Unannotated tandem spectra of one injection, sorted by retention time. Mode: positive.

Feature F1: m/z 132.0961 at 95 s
> 86.0970[100]
> 91.0289[39]

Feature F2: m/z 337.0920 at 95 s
> 107.0543[48]
> 125.0653[54]
> 253.1352[62]
> 274.8957[57]
> 277.2115[57]
> 300.9134[79]
> 309.8969[100]
> 313.9269[37]
> 314.8932[19]
> 319.1050[39]
> 320.2962[72]
> 323.9116[54]
> 328.9202[61]
> 335.1951[38]

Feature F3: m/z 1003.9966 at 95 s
> 247.0040[18]
> 555.7844[5]
> 677.9770[7]
> 746.6741[4]
> 750.6667[8]
> 789.9799[10]
> 902.1280[20]
> 943.9963[100]
> 944.9889[34]
> 952.5331[6]

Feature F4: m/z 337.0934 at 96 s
> 101.0559[84]
> 171.1199[79]
> 272.9097[23]
> 281.8533[73]
> 317.1002[100]

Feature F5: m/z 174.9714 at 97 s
> 106.9902[12]
> 138.9591[4]
> 139.9620[19]
> 158.0090[20]
> 159.9754[8]
> 174.9711[100]

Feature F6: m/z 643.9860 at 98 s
> 375.9557[17]
> 426.8462[58]
> 440.8964[76]
> 454.7756[55]
> 532.7939[64]
> 556.8167[100]
> 570.7432[68]
> 586.8277[64]
> 595.7123[76]
> 596.8206[32]

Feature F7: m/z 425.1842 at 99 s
> 273.0453[36]
> 289.0223[54]
> 319.3817[60]
> 359.2502[32]
> 360.3370[58]
> 368.8415[55]
> 368.9320[37]
> 376.8652[62]
> 378.9588[48]
> 381.1404[29]
> 385.8498[40]
> 398.2300[100]
> 404.8587[38]
> 407.8576[27]

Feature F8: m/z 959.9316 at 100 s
> 129.1714[14]
> 316.0477[35]
> 357.8671[14]
> 543.0867[27]
> 552.0177[31]
> 562.7715[77]
> 593.7642[45]
> 737.2876[63]
> 745.1494[61]
> 850.6768[44]
> 855.5298[46]
> 957.9861[100]

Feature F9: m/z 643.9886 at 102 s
> 438.3889[14]
> 441.8313[56]
> 475.8213[89]
> 493.3840[94]
> 523.4167[72]
> 534.7901[41]
> 544.7782[54]
> 566.7411[89]
> 577.0156[41]
> 598.7692[100]

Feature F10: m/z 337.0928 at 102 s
> 171.0596[49]
> 215.0931[75]
> 276.2266[57]
> 288.8830[100]
> 292.9178[71]
> 319.1964[52]

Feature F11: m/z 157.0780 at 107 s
> 95.0859[100]
> 108.0384[5]
> 115.9634[22]
> 120.9801[23]
> 125.9752[37]
> 129.0037[31]
> 133.9812[32]
> 140.0655[5]
> 142.9820[25]

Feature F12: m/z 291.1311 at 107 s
> 98.8752[15]
> 120.9780[100]
> 133.0854[54]
> 173.0661[60]
> 199.0889[60]
> 207.0484[52]
> 226.0412[70]
> 232.9257[45]
> 247.0967[69]
> 271.9185[40]
> 272.9244[54]
> 289.1451[58]

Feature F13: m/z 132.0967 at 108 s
> 86.0973[100]
> 113.9592[62]

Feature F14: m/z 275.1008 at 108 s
> 105.0114[33]
> 189.0034[40]
> 193.0158[12]
> 216.9382[45]
> 221.9284[42]
> 230.9287[72]
> 234.9455[82]
> 247.0566[48]
> 257.1313[41]
> 258.2473[49]
> 273.1719[100]

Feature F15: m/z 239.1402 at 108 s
> 89.0574[40]
> 89.0820[4]
> 91.0729[4]
> 121.0392[4]
> 131.0715[5]
> 133.0852[100]
> 151.0936[9]
> 177.1106[32]
> 178.1157[9]
> 189.9922[4]
> 195.1200[14]
> 196.1277[6]
> 216.9722[4]
> 222.0234[5]

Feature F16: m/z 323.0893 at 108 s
> 145.0129[7]
> 175.0237[6]
> 189.0461[15]
> 193.0889[7]
> 207.0563[16]
> 228.1168[7]
> 233.0744[17]
> 234.0723[8]
> 251.0796[37]
> 277.0968[100]
> 277.2711[9]
> 278.0974[16]
> 295.1016[28]
> 306.1387[7]

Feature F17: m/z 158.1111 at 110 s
> 96.0857[70]
> 97.9018[12]
> 101.0207[47]
> 115.9684[99]
> 132.9754[56]
> 138.9892[57]
> 141.0890[100]
> 147.0924[12]
> 148.9739[41]

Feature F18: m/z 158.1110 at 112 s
> 94.0660[31]
> 95.0835[100]
> 123.0733[31]
> 123.0832[39]
> 142.9896[59]
> 148.0555[32]

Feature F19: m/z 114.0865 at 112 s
> 84.9597[100]

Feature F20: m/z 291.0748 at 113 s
> 113.0205[22]
> 123.0413[100]
> 139.0389[90]
> 147.0413[21]
> 151.0438[31]
> 165.0562[70]
> 181.0476[23]
> 192.0593[23]
> 207.0568[19]
> 251.8988[20]
> 255.0529[37]
> 257.9685[25]
> 260.9136[25]
> 271.9242[27]

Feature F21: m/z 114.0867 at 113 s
> 86.0594[100]

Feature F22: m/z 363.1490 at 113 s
> 115.0708[83]
> 139.0333[15]
> 197.0729[62]
> 302.8954[62]
> 310.9232[76]
> 319.0412[79]
> 319.1968[14]
> 343.0309[42]
> 347.3231[65]
> 356.9364[100]
> 360.9180[42]
> 360.9464[17]
> 361.2323[82]
> 361.2686[55]

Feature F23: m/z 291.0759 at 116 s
> 123.0432[41]
> 124.0482[23]
> 139.0385[100]
> 140.0413[24]
> 147.0464[29]
> 165.0519[55]
> 166.0581[25]
> 171.0397[22]
> 189.0583[21]
> 192.0416[31]
> 207.0616[45]
> 233.0440[24]
> 264.9157[23]
> 274.0385[23]

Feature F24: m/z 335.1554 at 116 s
> 126.0561[80]
> 137.0591[73]
> 188.0181[79]
> 207.1361[96]
> 215.0969[82]
> 242.1256[73]
> 258.8976[78]
> 272.8783[84]
> 296.1914[81]
> 308.9009[81]
> 317.3157[74]
> 326.1743[100]
> 333.1455[69]
> 333.2473[97]

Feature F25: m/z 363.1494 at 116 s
> 218.8624[52]
> 224.0408[48]
> 239.0864[47]
> 257.8835[80]
> 279.8336[62]
> 283.8855[74]
> 303.1357[40]
> 314.9876[100]
> 345.1973[36]
> 346.2452[14]
> 349.8862[93]
> 361.0261[47]
> 361.0950[60]
> 361.1520[23]

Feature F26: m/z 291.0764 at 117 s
> 113.0615[68]
> 123.0466[100]
> 139.0373[94]
> 140.0339[26]
> 147.0402[35]
> 161.0605[31]
> 165.0597[45]
> 169.0471[28]
> 179.0685[27]
> 232.9289[27]
> 236.9036[24]
> 261.9898[27]
> 273.0882[25]
> 289.1293[31]

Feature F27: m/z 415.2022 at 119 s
> 133.0823[17]
> 171.0607[20]
> 185.0778[28]
> 197.0915[18]
> 215.0936[86]
> 216.0928[16]
> 229.1049[24]
> 259.1080[28]
> 293.8836[22]
> 307.8551[20]
> 368.8680[21]
> 383.1877[100]
> 384.1857[33]
> 388.8683[16]

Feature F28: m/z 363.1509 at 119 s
> 135.0082[43]
> 145.0123[37]
> 187.0221[36]
> 275.0435[100]
> 284.8755[31]
> 310.9145[25]
> 331.1350[33]
> 338.9054[25]
> 361.2093[11]

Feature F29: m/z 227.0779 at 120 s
> 126.0440[17]
> 127.0366[51]
> 144.0446[36]
> 145.0125[37]
> 160.1005[12]
> 163.0268[60]
> 184.9847[39]
> 189.0430[48]
> 205.0730[100]
> 207.0520[40]
> 211.0689[88]
> 214.0774[22]
> 215.7629[12]

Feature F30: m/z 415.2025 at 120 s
> 125.0590[16]
> 127.0409[15]
> 133.0848[52]
> 141.0528[21]
> 153.0546[45]
> 171.0650[43]
> 185.0774[22]
> 195.1231[15]
> 215.0869[100]
> 248.1117[19]
> 259.1153[18]
> 330.9844[19]
> 365.0118[18]
> 383.1931[57]

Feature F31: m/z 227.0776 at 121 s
> 116.9835[35]
> 137.1311[45]
> 139.0396[61]
> 155.0450[65]
> 163.0339[76]
> 165.0263[56]
> 183.0615[100]
> 192.0440[40]
> 193.0331[41]
> 205.0395[38]
> 207.0581[60]
> 211.0716[97]
> 215.0240[57]
> 225.0619[42]

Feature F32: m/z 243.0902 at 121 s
> 102.0921[100]
> 132.1021[69]
> 168.0526[85]
> 187.0580[55]
> 202.0300[33]
> 207.0462[30]
> 207.1360[32]
> 215.0273[62]
> 225.0683[15]
> 225.1095[36]

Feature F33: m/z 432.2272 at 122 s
> 89.0561[16]
> 97.0275[16]
> 110.0299[17]
> 133.0852[18]
> 141.0535[44]
> 175.0982[19]
> 195.1242[41]
> 215.0888[38]
> 229.1074[20]
> 259.1174[70]
> 321.1376[21]
> 337.1394[22]
> 383.1884[100]
> 415.2196[34]

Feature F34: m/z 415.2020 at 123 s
> 125.0583[22]
> 129.0521[16]
> 133.0850[24]
> 134.0857[18]
> 141.0521[56]
> 151.0949[37]
> 153.0532[35]
> 171.0615[38]
> 185.0821[51]
> 215.0897[86]
> 229.1026[23]
> 259.1178[100]
> 260.1147[18]
> 383.1884[59]

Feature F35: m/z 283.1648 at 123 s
> 89.0598[39]
> 90.0716[16]
> 133.0841[100]
> 134.1156[10]
> 177.1114[60]
> 177.1387[11]
> 195.1214[23]
> 232.9696[13]
> 239.1546[17]
> 252.0312[13]
> 265.1589[19]
> 266.9695[13]
> 269.9253[16]
> 278.9217[11]

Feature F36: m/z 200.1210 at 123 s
> 95.0836[13]
> 106.9932[14]
> 112.1116[14]
> 116.9750[5]
> 154.1227[100]
> 155.1207[7]
> 176.0095[4]
> 176.9778[11]
> 178.9763[3]
> 182.1130[6]
> 195.0009[6]

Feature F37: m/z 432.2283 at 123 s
> 97.0289[17]
> 127.0382[21]
> 133.0843[19]
> 141.0561[17]
> 151.1164[21]
> 171.0585[24]
> 185.0762[35]
> 195.1240[32]
> 215.0880[34]
> 217.1155[18]
> 259.1154[48]
> 261.1324[29]
> 383.1946[100]
> 384.1939[25]

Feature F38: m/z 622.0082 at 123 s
> 212.9183[58]
> 227.0826[69]
> 247.9276[83]
> 248.9229[70]
> 264.9803[73]
> 274.9325[71]
> 285.9503[100]
> 288.9323[73]
> 309.9491[82]
> 367.3800[61]
> 393.9725[63]
> 415.0952[59]
> 539.9957[90]
> 550.2770[60]

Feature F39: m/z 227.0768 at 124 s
> 97.0633[20]
> 103.0242[24]
> 128.0320[25]
> 137.0324[42]
> 138.0430[47]
> 145.0167[29]
> 146.0433[25]
> 158.0384[33]
> 163.0254[26]
> 181.0354[33]
> 196.0706[22]
> 205.0713[33]
> 209.0054[22]
> 211.0701[100]

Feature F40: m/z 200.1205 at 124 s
> 95.0843[63]
> 112.1097[29]
> 129.0722[8]
> 141.0865[12]
> 144.9989[12]
> 151.0412[12]
> 154.1212[100]
> 155.1251[8]
> 162.1181[11]
> 176.9815[19]
> 177.1489[9]
> 178.0357[16]
> 182.1158[9]
> 183.1493[9]

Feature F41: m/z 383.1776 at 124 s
> 125.0619[15]
> 126.0625[14]
> 127.0393[15]
> 131.0987[14]
> 133.0848[20]
> 151.1070[14]
> 153.0542[74]
> 171.0649[100]
> 185.0817[34]
> 195.1309[19]
> 215.0931[37]
> 259.1157[47]
> 303.1377[22]
> 331.2119[16]

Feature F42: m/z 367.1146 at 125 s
> 161.0522[3]
> 187.0274[5]
> 189.0426[11]
> 207.0550[4]
> 231.0599[6]
> 233.0673[6]
> 251.0856[8]
> 277.0942[20]
> 295.1024[5]
> 321.1212[100]
> 322.1226[12]
> 344.8884[3]
> 365.1326[3]

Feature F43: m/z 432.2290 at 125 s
> 133.0870[11]
> 141.0544[14]
> 151.0980[15]
> 171.0614[17]
> 195.1162[13]
> 215.0920[39]
> 227.0851[47]
> 229.1127[11]
> 233.0690[11]
> 259.1191[49]
> 277.1256[17]
> 347.1618[16]
> 383.1949[100]
> 384.1974[20]

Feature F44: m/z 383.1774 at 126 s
> 129.0575[30]
> 133.0847[22]
> 141.0478[22]
> 153.0523[75]
> 171.0635[63]
> 173.0788[39]
> 185.0940[42]
> 187.0870[21]
> 215.0907[100]
> 217.1051[84]
> 259.1142[87]
> 260.1152[36]
> 261.1260[42]
> 338.1914[21]

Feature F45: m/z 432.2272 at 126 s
> 141.0533[14]
> 151.0911[15]
> 153.0533[27]
> 171.0644[11]
> 185.0796[20]
> 195.1267[18]
> 215.0885[31]
> 227.0862[22]
> 228.0862[10]
> 259.1176[100]
> 260.1207[17]
> 347.1653[13]
> 383.1913[89]
> 384.2000[17]

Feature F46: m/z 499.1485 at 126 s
> 190.0437[6]
> 197.0226[9]
> 207.0507[15]
> 245.0315[10]
> 347.1121[11]
> 363.0380[8]
> 365.1061[17]
> 383.1231[9]
> 391.1270[8]
> 409.1370[15]
> 409.2214[6]
> 410.1300[6]
> 453.1602[100]
> 454.1683[22]

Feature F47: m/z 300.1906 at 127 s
> 89.0602[7]
> 133.0844[11]
> 177.1111[10]
> 283.1747[100]
> 284.1774[14]

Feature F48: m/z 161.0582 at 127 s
> 126.0393[100]
> 137.0100[28]
> 139.0508[91]
> 145.0148[9]
> 148.0540[49]

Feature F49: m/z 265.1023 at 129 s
> 116.0677[39]
> 129.0556[50]
> 153.0515[79]
> 159.0042[24]
> 160.0584[40]
> 169.0545[35]
> 175.0651[100]
> 181.0608[59]
> 182.0706[75]
> 189.0400[58]
> 190.0615[51]
> 212.9231[41]
> 234.0921[39]
> 243.0953[56]

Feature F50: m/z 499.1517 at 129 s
> 95.0109[15]
> 170.0569[14]
> 185.0795[17]
> 186.9680[15]
> 219.0463[19]
> 251.0821[18]
> 272.0849[17]
> 289.0787[12]
> 365.1118[25]
> 409.1301[14]
> 421.1564[13]
> 453.1584[100]
> 454.1736[15]
> 464.8687[13]

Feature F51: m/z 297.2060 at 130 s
> 95.0863[18]
> 105.0880[16]
> 134.9369[29]
> 149.0634[16]
> 167.1131[18]
> 214.9009[25]
> 222.1536[25]
> 234.1861[78]
> 235.1927[18]
> 249.9365[21]
> 256.0606[20]
> 274.2438[16]
> 280.1867[100]
> 281.1864[28]

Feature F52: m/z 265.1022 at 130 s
> 95.0823[29]
> 153.0482[47]
> 160.0552[100]
> 168.0538[33]
> 189.0444[26]
> 190.0688[30]
> 209.0916[29]
> 231.0082[28]
> 233.0367[29]
> 233.0685[24]
> 234.0910[57]
> 238.9800[28]
> 247.0511[48]
> 255.1240[29]

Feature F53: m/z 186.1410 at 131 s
> 81.0703[21]
> 95.0829[81]
> 96.0865[16]
> 123.0791[100]
> 125.0571[17]
> 141.0928[17]
> 142.0926[20]
> 147.0514[15]
> 153.0545[71]
> 154.0614[38]
> 167.0976[20]
> 167.9889[23]
> 169.1230[49]
> 174.9815[24]

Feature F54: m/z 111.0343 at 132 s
> 79.0141[21]
> 90.4557[8]
> 90.5241[100]
> 97.0280[30]
> 98.5111[29]
> 99.5343[77]

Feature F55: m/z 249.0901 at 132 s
> 126.0415[25]
> 127.0500[17]
> 157.0507[17]
> 159.0477[18]
> 164.0394[19]
> 166.0562[21]
> 169.0611[17]
> 174.0505[19]
> 189.0370[27]
> 196.0672[17]
> 203.9110[18]
> 207.0531[57]
> 227.0852[100]
> 233.0819[36]

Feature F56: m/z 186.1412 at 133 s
> 95.0851[100]
> 96.0981[16]
> 123.0785[90]
> 125.0543[13]
> 125.9891[18]
> 140.1461[17]
> 143.9988[16]
> 150.9543[15]
> 161.9689[11]
> 162.0172[6]
> 169.1169[14]

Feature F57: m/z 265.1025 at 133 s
> 138.0441[66]
> 139.0505[70]
> 152.0398[51]
> 162.0530[43]
> 168.0528[53]
> 181.0397[65]
> 182.0687[46]
> 182.9044[45]
> 211.1398[34]
> 215.0539[48]
> 221.0804[42]
> 233.0752[53]
> 243.0996[100]
> 249.0629[41]

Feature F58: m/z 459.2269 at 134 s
> 125.0597[11]
> 133.0862[17]
> 153.0537[26]
> 171.0640[18]
> 185.0786[11]
> 195.1219[17]
> 215.0909[56]
> 229.1065[18]
> 259.1175[100]
> 260.1211[12]
> 303.1437[40]
> 304.1457[11]
> 427.2171[37]
> 428.2207[13]

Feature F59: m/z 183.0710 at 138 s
> 115.9662[10]
> 126.0435[11]
> 131.9720[8]
> 139.0547[41]
> 139.0803[9]
> 140.0530[9]
> 141.9560[9]
> 145.0166[9]
> 148.0581[7]
> 159.9639[15]
> 161.0649[100]
> 162.0690[10]
> 177.9718[7]
> 181.0345[7]

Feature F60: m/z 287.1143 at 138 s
> 153.0497[26]
> 160.0567[47]
> 168.0511[39]
> 175.0621[100]
> 181.0619[45]
> 190.0741[42]
> 199.0691[24]
> 203.0774[26]
> 212.0811[39]
> 219.0857[27]
> 234.0893[37]
> 249.0649[47]
> 261.8244[26]
> 269.2398[27]

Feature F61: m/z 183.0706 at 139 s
> 126.0419[6]
> 137.0117[4]
> 139.0509[15]
> 140.0687[5]
> 145.0141[14]
> 148.0533[12]
> 159.9667[16]
> 161.0648[100]
> 161.1350[4]
> 163.0257[16]
> 163.0642[4]
> 177.9793[4]
> 181.0381[9]

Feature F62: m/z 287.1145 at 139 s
> 131.0358[40]
> 155.0315[49]
> 160.0536[59]
> 161.0628[50]
> 168.0539[57]
> 187.0701[41]
> 190.0588[43]
> 204.0754[49]
> 207.0527[66]
> 207.0720[52]
> 212.0795[100]
> 256.1096[89]
> 282.8531[52]
> 285.2584[42]

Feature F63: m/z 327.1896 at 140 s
> 89.0580[34]
> 107.0661[5]
> 131.0680[4]
> 133.0845[100]
> 134.0840[5]
> 145.0125[4]
> 177.1118[58]
> 179.0231[5]
> 196.1264[6]
> 221.1363[9]
> 239.1475[15]
> 283.1764[13]
> 284.1852[5]
> 325.2148[5]

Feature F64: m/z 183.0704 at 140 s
> 91.0578[38]
> 99.9906[25]
> 123.0799[26]
> 126.0432[29]
> 137.1315[22]
> 139.0526[39]
> 141.9911[11]
> 142.0408[12]
> 142.0678[34]
> 148.9752[25]
> 159.9717[45]
> 161.0675[100]
> 166.9800[15]
> 174.9614[19]

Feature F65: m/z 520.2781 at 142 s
> 133.0855[11]
> 153.0528[10]
> 171.0630[11]
> 177.1104[10]
> 185.0804[15]
> 195.1226[18]
> 215.0905[25]
> 239.1460[15]
> 259.1177[40]
> 271.1125[14]
> 303.1436[24]
> 347.1700[14]
> 471.2436[100]
> 472.2491[24]

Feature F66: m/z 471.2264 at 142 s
> 133.0875[54]
> 153.0554[29]
> 171.0650[22]
> 173.0811[25]
> 185.0809[38]
> 195.1219[36]
> 197.0784[15]
> 215.0916[55]
> 220.0967[18]
> 229.1052[25]
> 259.1183[100]
> 260.1207[15]
> 303.1422[36]
> 347.1694[42]

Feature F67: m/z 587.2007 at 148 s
> 207.0516[3]
> 231.0546[3]
> 233.0685[5]
> 257.0612[4]
> 329.0947[4]
> 367.1141[5]
> 383.1177[4]
> 409.1527[5]
> 497.1904[8]
> 526.2467[3]
> 541.2155[100]
> 542.2285[19]
> 583.2629[3]
> 585.2483[27]

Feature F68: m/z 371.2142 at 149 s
> 89.0590[46]
> 107.0708[4]
> 133.0851[100]
> 175.1073[4]
> 177.1108[57]
> 178.1172[3]
> 195.1267[5]
> 221.1365[18]
> 239.1491[5]
> 271.1136[4]
> 283.1765[12]
> 327.2024[12]

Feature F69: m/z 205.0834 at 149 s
> 139.0494[74]
> 145.0079[84]
> 183.0778[87]
> 183.0878[100]
> 189.0444[71]
> 193.0681[55]

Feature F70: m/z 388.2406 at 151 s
> 133.0847[20]
> 166.0574[25]
> 177.1081[35]
> 205.0696[22]
> 229.0513[19]
> 229.0919[22]
> 231.1208[17]
> 241.1234[25]
> 323.2224[17]
> 328.1673[22]
> 334.8564[19]
> 346.8704[17]
> 364.6630[17]
> 371.2240[100]

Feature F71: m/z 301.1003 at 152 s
> 146.0287[31]
> 153.0567[32]
> 158.9673[17]
> 176.9810[18]
> 178.9992[24]
> 203.0134[28]
> 205.0168[90]
> 210.0540[39]
> 221.0073[20]
> 232.0660[18]
> 247.0289[30]
> 248.0297[22]
> 249.0423[100]
> 285.0991[68]

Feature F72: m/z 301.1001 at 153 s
> 109.0288[18]
> 141.0567[18]
> 153.0648[24]
> 165.0349[21]
> 205.0140[73]
> 219.0956[19]
> 232.0727[27]
> 249.0387[37]
> 278.1010[19]
> 284.1038[37]
> 285.0951[33]
> 286.0972[22]
> 293.0727[18]
> 299.1250[100]

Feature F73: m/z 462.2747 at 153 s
> 85.0310[10]
> 97.0269[19]
> 107.0494[11]
> 113.0700[13]
> 133.0470[11]
> 149.0559[13]
> 149.0945[14]
> 188.0664[10]
> 203.0692[10]
> 263.1266[12]
> 275.1223[15]
> 445.2613[100]
> 446.2632[16]
> 447.2611[11]

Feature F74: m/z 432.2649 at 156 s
> 89.0583[4]
> 133.0852[16]
> 177.1117[12]
> 221.1392[4]
> 327.1969[3]
> 415.2535[100]
> 416.2566[20]
> 417.2565[5]

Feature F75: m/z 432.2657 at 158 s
> 139.0319[16]
> 153.0553[35]
> 221.1371[19]
> 255.0542[19]
> 259.1177[16]
> 265.0152[16]
> 270.1722[15]
> 280.1061[18]
> 282.1807[16]
> 303.1410[40]
> 347.1742[15]
> 407.1754[15]
> 415.2500[100]
> 416.2512[32]

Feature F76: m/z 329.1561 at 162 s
> 89.0582[19]
> 109.0306[21]
> 129.0511[55]
> 133.0836[20]
> 153.0549[29]
> 173.0778[77]
> 193.0638[27]
> 217.1026[60]
> 219.0759[31]
> 241.1030[19]
> 261.1295[100]
> 262.1342[18]
> 263.1061[15]
> 305.1560[34]

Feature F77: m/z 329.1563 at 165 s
> 89.0586[34]
> 129.0509[57]
> 133.0838[46]
> 153.0540[54]
> 173.0775[100]
> 193.0624[20]
> 197.0769[24]
> 217.1040[94]
> 218.1044[15]
> 219.0829[19]
> 241.1068[17]
> 259.1143[17]
> 261.1339[54]
> 303.1421[44]

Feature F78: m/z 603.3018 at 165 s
> 133.0858[13]
> 153.0547[24]
> 215.0929[9]
> 249.1109[10]
> 259.1176[21]
> 303.1424[39]
> 317.1587[9]
> 329.1558[9]
> 337.1526[11]
> 347.1693[54]
> 348.1743[12]
> 391.1984[26]
> 600.3265[100]
> 601.3284[52]

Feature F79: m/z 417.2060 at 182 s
> 89.0577[17]
> 133.0842[37]
> 151.0961[16]
> 153.0532[43]
> 173.0782[80]
> 195.1202[21]
> 217.1043[100]
> 241.1073[16]
> 261.1313[99]
> 305.1567[65]
> 347.1686[25]
> 349.1825[54]
> 391.1967[27]
> 393.2101[30]

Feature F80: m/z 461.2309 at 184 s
> 89.0352[26]
> 133.0500[41]
> 173.0323[57]
> 195.0708[33]
> 217.0475[100]
> 239.0855[29]
> 241.0431[26]
> 261.0634[95]
> 285.0595[27]
> 305.0794[79]
> 349.0928[67]
> 391.0953[32]
> 393.1075[36]
> 435.1097[28]

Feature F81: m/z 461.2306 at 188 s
> 108.9991[32]
> 133.0492[34]
> 153.0148[36]
> 173.0328[69]
> 195.0711[30]
> 217.0471[98]
> 239.0838[25]
> 241.0446[38]
> 261.0616[100]
> 285.0570[24]
> 305.0776[93]
> 349.0922[72]
> 393.1035[51]
> 435.1084[38]

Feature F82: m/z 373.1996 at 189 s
> 89.0585[100]
> 90.0627[7]
> 133.0846[87]
> 134.0885[13]
> 144.0759[13]
> 166.0897[32]
> 177.1111[36]
> 188.1013[24]
> 210.1147[20]
> 221.1371[13]
> 232.1290[11]
> 283.1749[29]
> 327.2009[8]
> 362.2225[6]

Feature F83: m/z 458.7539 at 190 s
> 89.0580[46]
> 133.0851[100]
> 153.0559[63]
> 177.1118[74]
> 195.1230[94]
> 239.1505[93]
> 241.1071[49]
> 261.1288[43]
> 283.1722[75]
> 305.1565[73]
> 329.1621[43]
> 349.1818[64]
> 393.2032[66]
> 435.2279[60]

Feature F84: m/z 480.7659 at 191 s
> 109.0274[67]
> 133.0846[40]
> 173.0744[37]
> 177.1107[43]
> 195.1207[49]
> 217.1037[84]
> 239.1505[41]
> 261.1285[69]
> 285.1306[50]
> 305.1569[100]
> 327.2057[42]
> 349.1809[95]
> 435.2196[38]
> 479.2535[59]

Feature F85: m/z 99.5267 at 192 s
> 83.0844[100]
> 93.1313[25]

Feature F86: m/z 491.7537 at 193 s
> 89.0589[42]
> 133.0857[78]
> 153.0525[44]
> 217.1043[37]
> 239.1480[100]
> 261.1298[44]
> 283.1729[33]
> 305.1537[36]
> 327.2003[68]
> 329.1583[38]
> 349.1832[40]
> 393.2032[43]
> 435.2212[39]
> 479.2475[35]

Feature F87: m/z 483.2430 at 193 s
> 99.0455[25]
> 133.0833[48]
> 177.1081[25]
> 239.1427[30]
> 261.1294[56]
> 283.1746[25]
> 305.1582[100]
> 347.1691[27]
> 349.1837[86]
> 393.2179[53]
> 437.2364[38]
> 457.1991[55]
> 479.2472[27]
> 481.2647[28]

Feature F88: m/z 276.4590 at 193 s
> 105.0369[32]
> 113.0023[31]
> 161.0656[28]
> 174.0715[25]
> 194.9094[39]
> 196.0881[28]
> 204.1070[29]
> 207.0498[31]
> 218.1120[36]
> 221.0733[26]
> 233.0682[100]
> 240.1076[26]
> 241.1277[39]
> 262.1246[30]

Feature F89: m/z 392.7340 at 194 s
> 89.0583[100]
> 133.0856[96]
> 144.0742[8]
> 155.0970[8]
> 166.0853[6]
> 175.0962[8]
> 177.1124[42]
> 188.1032[18]
> 221.1390[20]
> 232.1209[6]
> 309.1878[7]
> 327.2078[8]
> 353.2176[7]
> 384.2343[6]

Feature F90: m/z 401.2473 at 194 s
> 89.0577[90]
> 91.0538[43]
> 166.0941[49]
> 177.1135[100]
> 205.0975[44]
> 225.8859[48]
> 232.1310[40]
> 254.1430[42]
> 277.0938[48]
> 288.1176[42]
> 334.0592[42]
> 392.7428[71]
> 395.2242[89]
> 396.6637[41]

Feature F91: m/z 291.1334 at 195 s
> 133.0849[28]
> 148.0592[27]
> 163.9603[25]
> 174.0726[63]
> 183.0686[25]
> 189.0433[46]
> 207.0533[66]
> 221.0690[27]
> 227.1032[27]
> 233.0675[97]
> 240.1125[38]
> 251.0793[61]
> 277.0947[100]
> 284.1341[30]

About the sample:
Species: Homo sapiens
Acquired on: maXis
Run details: clinical group: healthy; method: C18 reverse phase, ESI positive, maXis; extract: ethanol-water 1:1; material: facial skin swab
Dataset: Shiseido skin samples
Accession: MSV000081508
